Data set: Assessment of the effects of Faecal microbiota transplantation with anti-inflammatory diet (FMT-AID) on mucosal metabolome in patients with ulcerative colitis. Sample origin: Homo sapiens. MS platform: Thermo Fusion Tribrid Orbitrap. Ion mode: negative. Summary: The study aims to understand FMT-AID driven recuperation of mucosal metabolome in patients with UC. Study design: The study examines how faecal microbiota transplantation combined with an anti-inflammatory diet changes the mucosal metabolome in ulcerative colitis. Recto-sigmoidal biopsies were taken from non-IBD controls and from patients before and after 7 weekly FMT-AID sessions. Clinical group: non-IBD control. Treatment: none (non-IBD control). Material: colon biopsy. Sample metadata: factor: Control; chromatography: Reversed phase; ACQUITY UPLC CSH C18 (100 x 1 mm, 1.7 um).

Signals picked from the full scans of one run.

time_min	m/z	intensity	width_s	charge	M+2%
7.02	502.119	1.4e4	16	-	-
7.05	434.131	2.0e5	19	1	-
7.05	259.130	1.2e5	7	-	-
7.05	333.113	1.0e5	7	-	-
7.05	146.923	5.2e4	19	-	-
7.05	146.961	4.2e4	200	-	-
7.05	384.936	2.9e4	146	-	-
7.05	215.093	1.9e4	56	-	-
7.05	401.205	1.8e4	7	-	-
7.05	344.183	1.8e4	14	-	-
7.05	114.990	1.5e4	23	-	-
7.08	203.093	2.7e4	9	-	-
7.08	297.008	1.6e4	7	-	-
7.11	784.496	5.7e4	9	1	-
7.11	256.955	2.4e4	200	-	-
7.11	353.146	1.4e4	21	-	-
7.14	395.060	4.6e4	33	-	-
7.14	438.567	2.7e4	118	-	-
7.14	213.915	2.2e4	229	-	-
7.14	614.354	2.0e4	7	-	-
7.14	210.023	1.8e4	10	-	-
7.14	342.060	1.6e4	252	-	-
7.14	172.958	1.4e4	174	-	-
7.17	154.015	9.9e4	12	-	-
7.17	180.030	4.1e4	299	-	-
7.17	273.092	2.3e4	7	-	-
7.17	163.061	1.4e4	299	-	-
7.17	683.337	1.3e4	7	-	-
7.20	132.868	2.9e5	124	-	-
7.20	615.349	2.0e5	10	1	-
7.20	134.865	1.4e5	124	-	-
7.20	146.046	8.9e4	112	-	-
7.20	211.918	7.0e4	228	-	-
7.20	136.863	6.3e4	40	-	-
7.20	383.193	4.6e4	7	-	-
7.20	228.064	3.2e4	52	-	-
7.20	320.887	2.7e4	21	-	-
7.20	275.906	1.8e4	198	-	-
7.20	188.949	1.5e4	31	-	-
7.22	425.078	4.2e4	21	-	-
7.22	652.297	3.1e4	9	-	-
7.22	544.279	3.0e4	14	-	-
7.22	349.120	1.9e4	9	-	-
7.22	341.085	1.6e4	59	-	-
7.22	168.043	1.4e4	38	-	-
7.25	151.040	6.2e4	12	-	-
7.25	134.866	4.4e4	223	-	-
7.28	394.163	8.1e4	10	1	-
7.31	241.120	1.4e5	10	1	-
7.34	536.321	5.3e4	9	-	-
7.34	215.869	5.2e4	80	-	-
7.34	233.007	2.9e4	12	-	-
7.34	732.336	1.6e4	26	-	-
7.37	460.242	1.1e5	10	1	-
7.37	735.381	7.3e4	7	2	-
7.37	219.846	5.5e4	68	-	-
7.37	217.866	3.8e4	80	-	-
7.37	114.990	1.6e4	17	-	-
7.37	204.067	1.5e4	16	-	-
7.40	310.141	8.2e4	7	-	-
7.40	653.317	7.0e4	7	1	-
7.40	257.103	2.3e4	9	-	-
7.40	231.028	2.0e4	12	-	-
7.40	172.040	1.8e4	19	-	-
7.40	278.995	1.6e4	10	-	-
7.43	209.046	1.4e5	16	1	-
7.43	225.008	4.8e4	14	-	-
7.43	199.059	4.4e4	10	-	-
7.43	213.994	2.7e4	10	-	-
7.43	216.049	2.5e4	7	-	-
7.43	525.305	2.4e4	7	-	-
7.43	289.024	1.7e4	10	-	-
7.43	746.340	1.7e4	7	-	-
7.46	427.219	4.8e4	7	-	-
7.46	277.156	4.2e4	12	-	-
7.46	731.834	2.0e4	42	-	-
7.46	359.086	1.9e4	108	-	-
7.46	528.269	1.7e4	7	-	-
7.48	495.211	5.6e4	9	-	-
7.48	293.115	3.6e4	10	-	-
7.48	379.072	1.4e4	87	-	-
7.48	221.903	1.4e4	245	-	-
7.51	856.880	7.1e4	5	2	-
7.51	540.647	2.1e4	98	-	-
7.54	194.046	1.4e5	59	-	-
7.54	161.046	4.9e4	226	-	-
7.54	803.398	1.9e4	10	-	-
7.54	221.057	1.4e4	9	-	-
7.57	368.053	1.9e5	5	-	-
7.57	203.093	4.3e4	7	-	-
7.57	208.062	3.2e4	7	-	-
7.57	357.215	1.7e4	19	-	-
7.60	744.392	2.3e4	12	-	-
7.60	300.193	1.9e4	14	-	-
7.60	299.925	1.5e4	101	-	-
7.63	186.114	2.2e5	7	-	-
7.63	195.811	5.2e4	7	-	-
7.63	321.095	3.9e4	9	-	-
7.63	172.098	3.8e4	9	-	-
7.63	282.036	3.6e4	207	-	-
7.63	243.135	3.0e4	14	-	-
7.63	340.225	2.0e4	7	-	-
7.63	330.204	2.0e4	17	-	-
7.63	215.052	1.8e4	233	-	-
7.63	613.676	1.4e4	120	-	-
7.66	514.301	7.8e4	9	1	-
7.66	471.245	4.0e4	7	-	-
7.66	329.125	2.5e4	14	-	-
7.66	203.129	2.4e4	10	-	-
7.69	436.173	6.5e4	14	1	-
7.69	174.056	2.7e4	16	-	-
7.69	210.041	2.1e4	131	-	-
7.69	231.088	1.7e4	10	-	-
7.69	506.190	1.7e4	10	-	-
7.72	355.076	9.3e4	10	1	-
7.72	247.119	7.3e4	9	-	-
7.72	217.108	5.4e4	12	-	-
7.72	418.072	3.5e4	9	-	-
7.72	279.081	2.2e4	9	-	-
7.72	166.015	1.4e4	26	-	-
7.75	209.046	1.1e5	9	-	-
7.75	166.023	3.5e4	66	-	-
7.75	118.933	2.2e4	112	-	-
7.75	275.104	2.1e4	9	-	-
7.75	192.067	1.7e4	12	-	-
7.75	207.968	1.5e4	170	-	-
7.77	781.349	2.0e5	5	2	-
7.77	230.997	2.0e5	65	1	-
7.77	165.056	2.0e5	11	1	-
7.77	224.057	3.7e4	14	-	-
7.77	322.115	2.5e4	181	-	-
7.77	397.246	1.8e4	14	-	-
7.77	520.134	1.6e4	118	-	-
7.80	616.333	1.3e5	9	1	-
7.80	348.194	1.6e4	7	-	-
7.80	358.199	1.4e4	12	-	-
7.83	204.067	1.0e5	9	-	-
7.83	391.200	1.9e4	9	-	-
7.86	220.030	1.6e5	11	1	-
7.86	353.925	9.8e4	11	-	-
7.86	301.954	8.8e4	11	-	-
7.86	363.954	7.5e4	11	-	-
7.86	343.896	7.3e4	9	-	-
7.86	491.981	6.6e4	9	-	-
7.86	209.002	5.6e4	11	-	-
7.86	317.948	4.8e4	11	-	-
7.86	345.893	4.7e4	9	-	-
7.86	403.908	4.6e4	11	-	-
7.86	345.156	4.3e4	14	-	-
7.86	307.919	4.2e4	11	-	-
7.86	481.952	4.1e4	9	-	-
7.86	272.951	4.0e4	11	-	-
7.86	413.936	3.9e4	11	-	-
7.86	318.956	3.5e4	11	-	-
7.86	393.879	3.5e4	11	-	-
7.86	355.922	3.1e4	11	-	-
7.86	417.923	2.8e4	11	-	-
7.86	306.920	2.7e4	51	-	-
7.86	395.876	2.6e4	11	-	-
7.86	210.999	2.1e4	9	-	-
7.86	335.001	2.0e4	9	-	-
7.86	427.952	1.9e4	12	-	-
7.86	297.890	1.9e4	7	-	-
7.86	349.975	1.9e4	11	-	-
7.89	724.327	1.6e5	7	1	-
7.89	581.296	6.2e4	7	-	-
7.89	735.318	2.8e4	5	-	-
7.89	170.944	1.7e4	98	-	-
7.89	209.834	1.5e4	23	-	-
7.89	271.835	1.5e4	47	-	-
7.92	144.045	1.9e5	9	-	-
7.92	195.064	1.6e5	5	-	-
7.92	179.035	1.5e5	11	1	-
7.92	449.205	7.4e4	5	-	-
7.92	217.108	7.2e4	11	-	-
7.92	230.013	3.9e4	106	-	-
7.92	564.287	2.1e4	12	-	-
7.92	206.082	1.8e4	9	-	-
7.95	243.124	1.6e4	12	-	-
7.95	615.739	1.5e4	12	-	-
7.98	138.020	1.8e5	7	-	-
7.98	247.083	5.5e4	12	-	-
7.98	270.096	5.4e4	9	-	-
7.98	157.087	4.2e4	37	-	-
7.98	157.051	3.4e4	23	-	-
7.98	163.040	2.0e4	19	-	-
7.98	256.029	1.7e4	125	-	-
7.98	114.990	1.4e4	33	-	-
7.98	135.045	1.4e4	25	-	-
8.01	255.135	4.3e4	14	-	-
8.01	189.077	3.4e4	14	-	-
8.04	815.924	7.2e4	7	-	-
8.04	164.035	2.9e4	19	-	-
8.07	279.040	1.5e5	59	-	-
8.07	148.950	8.9e4	42	-	-
8.07	92.928	7.8e4	32	-	-
8.07	205.840	4.4e4	26	-	-
8.07	181.966	3.6e4	10	-	-
8.07	201.890	3.5e4	91	-	-
8.07	161.843	2.4e4	28	-	-
8.07	332.923	2.3e4	54	-	-
8.07	146.983	1.9e4	66	-	-
8.07	171.043	1.9e4	28	-	-
8.07	159.860	1.4e4	16	-	-
8.07	108.902	1.3e4	21	-	-
8.07	208.985	1.3e4	28	-	-
8.10	102.957	2.8e5	167	-	-
8.10	215.033	2.3e5	33	1	33
8.10	679.378	8.6e4	5	-	-
8.10	669.349	6.9e4	5	-	-
8.10	94.925	5.2e4	28	-	-
8.10	238.932	4.8e4	87	-	-
8.10	281.037	4.7e4	37	-	-
8.10	207.837	4.2e4	26	-	-
8.10	191.995	4.0e4	42	-	-
8.10	216.938	3.6e4	24	-	-
8.10	150.947	3.4e4	40	-	-
8.10	118.931	2.9e4	33	-	-
8.10	126.003	2.1e4	37	-	-
8.10	194.104	1.9e4	37	-	-
8.10	125.873	1.8e4	46	-	-
8.10	177.041	1.8e4	165	-	-
8.10	254.906	1.7e4	30	-	-
8.10	275.105	1.6e4	7	-	-
8.10	163.840	1.6e4	39	-	-
8.10	138.921	1.5e4	25	-	-
8.10	240.929	1.5e4	65	-	-
8.10	197.023	1.4e4	28	-	-
8.10	199.038	1.4e4	39	-	-
8.13	128.960	1.3e5	66	-	-
8.13	104.954	9.7e4	92	-	-
8.13	462.193	6.8e4	12	1	-
8.13	515.285	4.1e4	7	-	-
8.13	248.888	4.0e4	72	-	-
8.13	316.876	3.2e4	79	-	-
8.13	264.935	3.2e4	54	-	-
8.13	121.944	3.1e4	191	-	-
8.13	145.051	2.3e4	110	-	-
8.13	155.874	2.1e4	28	-	-
8.13	384.864	2.0e4	79	-	-
8.13	196.025	2.0e4	21	-	-
8.13	400.837	1.5e4	23	-	-
8.13	322.894	1.4e4	28	-	-
8.16	168.030	7.0e4	14	-	-
8.16	115.923	2.5e4	28	-	-
8.16	410.867	2.2e4	71	-	-
8.16	229.109	1.7e4	28	-	-
8.16	314.989	1.5e4	99	-	-
8.16	114.990	1.4e4	14	-	-
8.16	231.124	1.4e4	19	-	-
8.16	332.850	1.4e4	21	-	-
8.16	244.120	1.3e4	12	-	-
8.19	384.049	9.7e4	7	-	-
8.19	227.093	6.6e4	9	-	-
8.19	197.083	4.8e4	9	-	-
8.19	175.098	2.9e4	12	-	-
8.19	304.081	2.0e4	9	-	-
8.19	238.073	1.6e4	19	-	-
8.21	236.094	2.4e5	12	1	-
8.21	255.088	7.9e4	5	-	-
8.21	249.958	4.9e4	9	-	-
8.21	182.900	1.4e4	148	-	-
8.21	167.035	1.3e4	42	-	-
8.24	767.432	2.2e5	5	-	-
8.24	333.113	1.0e5	10	-	-
8.24	127.077	9.0e4	17	-	-
8.24	217.109	7.4e4	9	-	-
8.24	229.055	5.1e4	7	-	-
8.24	220.099	3.1e4	7	-	-
8.27	335.112	1.1e5	9	-	-
8.27	373.086	8.1e4	7	-	-
8.27	153.092	3.6e4	7	-	-
8.27	237.078	2.5e4	10	-	-
8.30	811.459	2.3e5	5	1	-
8.30	398.108	2.3e5	7	-	-
8.30	371.089	2.2e5	7	-	-
8.30	173.082	1.7e5	9	-	-
8.30	381.118	1.6e5	7	-	-
8.30	462.027	1.0e5	28	1	-
8.30	297.136	6.8e4	10	-	-
8.30	239.054	3.0e4	16	-	-
8.30	115.923	1.9e4	19	-	-
8.30	270.993	1.7e4	12	-	-
8.30	235.996	1.6e4	9	-	-
8.30	91.005	1.5e4	23	-	-
8.33	313.997	4.9e4	94	-	-
8.33	587.291	3.9e4	7	-	-
8.33	828.404	2.5e4	9	-	-
8.33	420.162	2.0e4	9	-	-
8.33	301.000	1.7e4	7	-	-
8.36	855.485	2.0e5	5	1	-
8.36	136.863	5.4e4	46	-	-
8.36	195.067	3.3e4	10	-	-
8.36	403.236	2.7e4	10	-	-
8.36	229.917	2.3e4	115	-	-
8.36	317.116	2.0e4	14	-	-
8.39	259.029	8.7e4	82	-	-
8.39	442.177	2.6e4	7	-	-
8.42	189.114	8.2e4	12	-	-
8.42	231.125	8.1e4	10	-	-
8.42	241.109	2.4e4	16	-	-
8.42	175.969	2.4e4	148	-	-
8.42	191.919	2.2e4	150	-	-
8.42	183.849	1.7e4	10	-	-
8.45	193.051	1.8e5	9	-	-
8.45	422.178	9.4e4	7	-	-
8.45	197.083	5.9e4	9	-	-
8.45	432.183	2.7e4	12	-	-
8.45	261.039	2.2e4	10	-	-
8.48	400.193	2.5e4	7	-	-
8.48	329.025	2.4e4	79	-	-
8.48	116.931	2.4e4	50	-	-
8.48	167.108	1.4e4	14	-	-
8.50	608.243	1.7e5	10	1	-
8.50	259.120	1.5e5	7	-	-
8.50	431.231	9.0e4	10	1	-
8.50	125.097	6.0e4	7	-	-
8.50	630.225	2.3e4	10	-	-
8.50	638.254	1.4e4	7	-	-
8.53	171.103	2.3e5	9	-	-
8.53	183.005	4.5e4	21	-	-
8.53	337.124	3.3e4	9	-	-
8.53	183.103	2.4e4	16	-	-
8.53	478.296	2.2e4	87	-	-
8.53	258.961	1.4e4	31	-	-
8.56	359.127	1.8e5	7	-	-
8.56	241.074	1.0e5	7	-	-
8.56	213.075	7.0e4	7	-	-
8.56	245.140	5.6e4	10	-	-
8.56	203.129	3.3e4	7	-	-
8.56	269.152	3.3e4	12	-	-
8.56	255.115	1.7e4	7	-	-
8.59	320.087	1.4e5	5	-	-
8.59	243.125	9.0e4	12	-	-
8.59	211.098	3.9e4	10	-	-
8.59	116.931	3.8e4	30	-	-
8.59	364.126	3.3e4	197	-	-
8.59	153.020	2.2e4	134	-	-
8.59	385.140	2.0e4	9	-	-
8.59	243.034	1.8e4	70	-	-
8.62	677.344	8.4e4	5	-	-
8.62	289.167	5.6e4	5	-	-
8.62	182.046	4.1e4	31	-	-
8.65	469.212	4.2e4	7	-	-
8.65	185.082	4.1e4	73	-	-
8.65	231.161	3.6e4	10	-	-
8.65	387.116	2.6e4	91	-	-
8.65	177.056	2.6e4	7	-	-
8.65	253.919	2.3e4	164	-	-
8.65	136.895	1.7e4	132	-	-
8.65	268.078	1.5e4	33	-	-
8.68	199.098	1.6e5	9	-	-
8.68	179.056	1.5e5	65	-	-
8.68	297.084	3.9e4	38	-	-
8.68	290.072	1.8e4	49	-	-
8.68	115.004	1.6e4	80	-	-
8.68	235.859	1.5e4	117	-	-
8.68	280.043	1.5e4	16	-	-
8.68	335.062	1.4e4	49	-	-
8.71	187.862	1.7e5	33	-	-
8.71	189.859	1.1e5	33	-	-
8.71	306.059	7.6e4	44	-	-
8.71	158.847	7.0e4	16	-	-
8.71	495.153	5.5e4	19	1	-
8.71	463.257	4.1e4	10	-	-
8.71	290.089	4.1e4	52	-	-
8.71	360.241	3.4e4	10	-	-
8.71	166.834	3.3e4	14	-	-
8.71	243.891	2.7e4	66	-	-
8.71	203.887	2.4e4	75	-	-
8.71	183.849	2.4e4	12	-	-
8.71	199.887	2.2e4	14	-	-
8.71	814.389	1.3e4	7	-	-
8.71	202.073	1.3e4	31	-	-
8.74	319.168	6.4e4	14	-	-
8.74	151.026	5.2e4	54	-	-
8.74	404.000	4.8e4	5	-	-
8.74	423.093	4.8e4	26	-	-
8.74	165.056	3.5e4	10	-	-
8.74	155.072	2.6e4	17	-	-
8.74	196.886	2.3e4	24	-	-
8.74	436.285	1.6e4	84	-	-
8.74	279.867	1.6e4	117	-	-
8.74	122.976	1.5e4	77	-	-
8.74	289.897	1.4e4	66	-	-
8.74	281.104	1.3e4	16	-	-
8.74	185.846	1.3e4	7	-	-
8.77	128.878	2.9e5	14	-	-
8.77	128.036	2.4e5	79	-	-
8.77	136.910	2.3e5	49	-	-
8.77	135.031	1.8e5	75	-	-
8.77	267.075	1.8e5	17	-	-
8.77	258.917	1.8e5	68	-	-
8.77	152.003	1.5e5	50	-	-
8.77	182.897	1.4e5	21	-	-
8.77	173.895	1.1e5	16	-	-
8.77	326.905	9.2e4	78	-	-
8.77	122.894	7.4e4	17	-	-
8.77	175.892	7.3e4	14	-	-
8.77	197.890	7.0e4	23	-	-
